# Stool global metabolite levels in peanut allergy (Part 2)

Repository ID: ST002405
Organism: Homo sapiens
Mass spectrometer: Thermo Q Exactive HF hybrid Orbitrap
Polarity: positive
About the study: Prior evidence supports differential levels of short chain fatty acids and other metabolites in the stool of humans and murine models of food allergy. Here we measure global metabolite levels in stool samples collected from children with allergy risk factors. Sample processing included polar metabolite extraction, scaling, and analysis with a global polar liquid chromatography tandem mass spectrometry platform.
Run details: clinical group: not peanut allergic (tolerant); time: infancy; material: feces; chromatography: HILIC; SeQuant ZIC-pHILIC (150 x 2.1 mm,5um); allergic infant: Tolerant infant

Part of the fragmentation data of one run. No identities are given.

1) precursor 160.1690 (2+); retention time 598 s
- 55.0551 = 100
- 58.0662 = 5
- 59.0500 = 25
- 60.0817 = 93
- 83.0498 = 24
- 101.0602 = 90

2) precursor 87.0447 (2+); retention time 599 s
- 54.1277 = 2
- 60.4395 = 1
- 60.4441 = 2
- 74.4321 = 2
- 74.5186 = 2
- 77.6334 = 2
- 77.7277 = 1
- 77.7936 = 2
- 77.8277 = 2
- 77.8616 = 2
- 85.0256 = 2
- 87.0447 = 100
- 96.2245 = 2

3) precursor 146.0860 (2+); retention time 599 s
- 60.0816 = 54
- 87.0447 = 100

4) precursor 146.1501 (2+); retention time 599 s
- 60.0816 = 50
- 87.0447 = 100

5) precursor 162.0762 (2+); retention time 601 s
- 55.0551 = 15
- 56.0503 = 9
- 56.0585 = 7
- 57.0343 = 11
- 58.0659 = 8
- 59.0740 = 4
- 60.0816 = 100
- 61.0848 = 5
- 70.0659 = 8
- 85.0291 = 48
- 98.0606 = 43
- 102.0554 = 17
- 102.0634 = 6
- 102.0919 = 41
- 103.0395 = 83
- 103.0645 = 13
- 116.0710 = 32
- 144.0656 = 16
- 162.0791 = 29

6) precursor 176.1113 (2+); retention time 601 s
- 69.0344 = 7
- 70.0659 = 58
- 71.0692 = 60
- 84.0815 = 11
- 87.0447 = 39
- 90.0554 = 9
- 112.0760 = 76
- 113.0795 = 100
- 116.0709 = 6
- 117.0741 = 9
- 130.0865 = 35
- 130.1061 = 10
- 158.0808 = 8
- 176.1109 = 33

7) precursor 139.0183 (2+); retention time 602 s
- 56.9656 = 100
- 66.6569 = 13
- 72.2404 = 15
- 72.2869 = 16
- 72.3359 = 14
- 75.3916 = 19
- 75.4802 = 18
- 78.6785 = 21
- 78.6848 = 19
- 78.7054 = 25
- 78.7098 = 15
- 78.7548 = 18
- 78.7606 = 15
- 78.8741 = 17
- 82.2137 = 19
- 82.2375 = 14
- 82.2426 = 18
- 82.3482 = 15
- 85.9642 = 14
- 86.0107 = 16
- 86.0238 = 19
- 86.1375 = 16
- 94.4862 = 15
- 96.8028 = 13
- 107.8781 = 21
- 109.4831 = 12
- 121.5684 = 17
- 121.7863 = 21

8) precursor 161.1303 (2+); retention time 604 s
- 55.0551 = 63
- 56.0585 = 59
- 58.0662 = 5
- 59.0499 = 20
- 60.0532 = 11
- 60.0816 = 87
- 61.0849 = 50
- 83.0496 = 13
- 84.0531 = 20
- 98.0607 = 5
- 101.0602 = 64
- 102.0635 = 100

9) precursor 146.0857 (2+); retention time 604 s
- 60.0816 = 56
- 87.0447 = 100

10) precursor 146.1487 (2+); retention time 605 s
- 60.0816 = 51
- 87.0447 = 100

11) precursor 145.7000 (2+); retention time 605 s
- 60.0817 = 55
- 87.0448 = 100

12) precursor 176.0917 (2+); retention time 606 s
- 70.0659 = 60
- 71.0692 = 61
- 84.0814 = 28
- 85.0289 = 5
- 87.0446 = 14
- 112.0761 = 50
- 113.0795 = 100
- 116.0708 = 6
- 117.0745 = 9
- 130.0864 = 52
- 130.1047 = 11
- 158.0811 = 17
- 176.0916 = 90

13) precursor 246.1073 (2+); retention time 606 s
- 70.0661 = 1
- 71.0612 = 2
- 72.0817 = 3
- 74.3368 = 1
- 77.6027 = 1
- 77.6522 = 1
- 81.1411 = 1
- 84.0815 = 3
- 84.8196 = 1
- 84.8316 = 1
- 87.0560 = 2
- 90.0555 = 7
- 93.1514 = 1
- 129.1026 = 2
- 132.0769 = 10
- 140.0822 = 2
- 147.1131 = 2
- 184.0718 = 1
- 185.0796 = 1
- 186.0877 = 6
- 228.1003 = 3
- 246.1086 = 100

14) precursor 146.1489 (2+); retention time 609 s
- 60.0816 = 48
- 87.0447 = 100

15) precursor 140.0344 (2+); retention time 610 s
- 112.0397 = 70
- 140.0343 = 100

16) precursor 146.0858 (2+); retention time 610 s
- 60.0816 = 55
- 87.0447 = 100

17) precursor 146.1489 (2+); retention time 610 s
- 60.0816 = 52
- 87.0447 = 100

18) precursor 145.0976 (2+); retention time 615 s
- 56.0504 = 46
- 82.0658 = 6
- 100.0762 = 100
- 145.0972 = 62

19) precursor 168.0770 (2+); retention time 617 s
- 95.0610 = 100
- 124.0871 = 9
- 168.0771 = 89

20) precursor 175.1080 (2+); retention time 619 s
- 70.0659 = 71
- 84.0814 = 9
- 112.0761 = 100
- 116.0710 = 8
- 129.1025 = 9
- 175.1078 = 26

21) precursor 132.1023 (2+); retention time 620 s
- 68.0503 = 7
- 86.0607 = 100
- 86.0971 = 23
- 87.0447 = 31
- 114.0552 = 20
- 114.0916 = 12
- 132.1021 = 32

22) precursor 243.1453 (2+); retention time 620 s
- 58.0660 = 10
- 70.0659 = 60
- 84.0814 = 4
- 116.0710 = 18
- 128.0821 = 30
- 180.1134 = 16
- 198.1246 = 6
- 225.1335 = 3
- 226.1189 = 4
- 243.1454 = 100

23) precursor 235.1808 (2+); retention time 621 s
- 58.0660 = 5
- 86.0971 = 100
- 235.1807 = 45

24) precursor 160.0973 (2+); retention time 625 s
- 55.0551 = 80
- 58.0662 = 5
- 59.0499 = 22
- 60.0816 = 88
- 70.0659 = 5
- 79.0550 = 5
- 83.0498 = 22
- 98.0606 = 13
- 101.0602 = 100
- 116.0709 = 4
- 142.0864 = 33
- 160.0974 = 87

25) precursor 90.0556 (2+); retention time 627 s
- 58.9367 = 8
- 64.4180 = 7
- 66.2077 = 6
- 66.2476 = 5
- 66.4257 = 5
- 68.9093 = 6
- 68.9379 = 9
- 68.9421 = 6
- 71.5638 = 6
- 71.7658 = 7
- 71.8183 = 8
- 71.8399 = 7
- 71.9619 = 8
- 72.0817 = 100
- 74.9296 = 8
- 74.9587 = 7
- 77.9456 = 9
- 78.1934 = 6
- 78.2175 = 8
- 78.2283 = 7
- 78.3167 = 6
- 78.3496 = 7
- 78.3678 = 7
- 78.4342 = 6
- 80.2859 = 7
- 86.3631 = 7
- 90.0556 = 80

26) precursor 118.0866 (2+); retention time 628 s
- 55.0551 = 6
- 69.0343 = 15
- 72.0815 = 72
- 84.7392 = 4
- 87.0446 = 100
- 100.0762 = 44
- 118.0865 = 35

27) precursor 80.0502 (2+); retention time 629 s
- 53.0395 = 2
- 80.0502 = 100

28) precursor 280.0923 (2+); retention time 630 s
- 60.0816 = 5
- 86.0971 = 9
- 104.1074 = 100
- 221.0184 = 61
- 280.0919 = 69

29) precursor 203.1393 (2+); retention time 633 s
- 56.0504 = 5
- 67.0550 = 4
- 84.0815 = 100
- 130.0864 = 67
- 140.1071 = 10
- 203.1392 = 44

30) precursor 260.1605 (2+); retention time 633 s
- 56.0505 = 4
- 60.0819 = 4
- 84.0815 = 74
- 86.0608 = 8
- 86.0970 = 9
- 101.1079 = 3
- 104.1075 = 43
- 105.1107 = 9
- 106.1127 = 9
- 114.0555 = 9
- 129.1025 = 34
- 130.0865 = 39
- 147.1128 = 65
- 242.1508 = 3
- 260.1608 = 100
